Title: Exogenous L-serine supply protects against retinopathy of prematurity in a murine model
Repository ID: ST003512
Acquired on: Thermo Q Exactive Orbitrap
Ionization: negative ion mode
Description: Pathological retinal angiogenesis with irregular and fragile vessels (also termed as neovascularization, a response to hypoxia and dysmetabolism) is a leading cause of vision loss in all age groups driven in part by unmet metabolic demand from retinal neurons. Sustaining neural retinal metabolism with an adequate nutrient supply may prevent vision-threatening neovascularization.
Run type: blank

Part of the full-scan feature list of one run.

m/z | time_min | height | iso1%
229.091 | 7.31 | 5.8e3 | -
272.882 | 7.31 | 5.6e3 | -
134.046 | 7.33 | 1.5e4 | -
190.061 | 7.33 | 1.1e4 | -
254.104 | 7.33 | 9.9e3 | -
174.098 | 7.33 | 9.0e3 | -
235.073 | 7.33 | 9.0e3 | -
149.034 | 7.33 | 8.8e3 | -
217.091 | 7.33 | 8.4e3 | -
232.119 | 7.33 | 7.3e3 | -
280.094 | 7.33 | 7.2e3 | -
110.071 | 7.33 | 6.4e3 | -
827.889 | 7.33 | 6.1e3 | -
684.200 | 7.33 | 5.5e3 | -
109.019 | 7.33 | 5.4e3 | -
136.990 | 7.36 | 7.3e3 | -
121.003 | 7.36 | 7.0e3 | -
173.057 | 7.38 | 9.1e3 | -
281.115 | 7.38 | 8.2e3 | -
183.030 | 7.38 | 8.1e3 | -
145.059 | 7.38 | 7.6e3 | -
164.070 | 7.38 | 6.6e3 | -
126.066 | 7.38 | 6.6e3 | -
629.249 | 7.38 | 6.2e3 | -
175.042 | 7.40 | 7.9e3 | -
168.080 | 7.40 | 6.7e3 | -
121.028 | 7.42 | 1.6e4 | -
283.030 | 7.42 | 8.5e3 | -
163.111 | 7.42 | 8.4e3 | -
353.954 | 7.42 | 8.0e3 | -
286.911 | 7.42 | 6.3e3 | -
145.014 | 7.42 | 5.1e3 | -
124.006 | 7.44 | 9.6e3 | -
119.039 | 7.44 | 8.5e3 | -
124.058 | 7.44 | 7.7e3 | -
94.003 | 7.44 | 6.1e3 | -
228.099 | 7.44 | 5.9e3 | -
342.997 | 7.44 | 5.7e3 | -
157.314 | 7.44 | 5.3e3 | -
139.006 | 7.47 | 2.3e4 | -
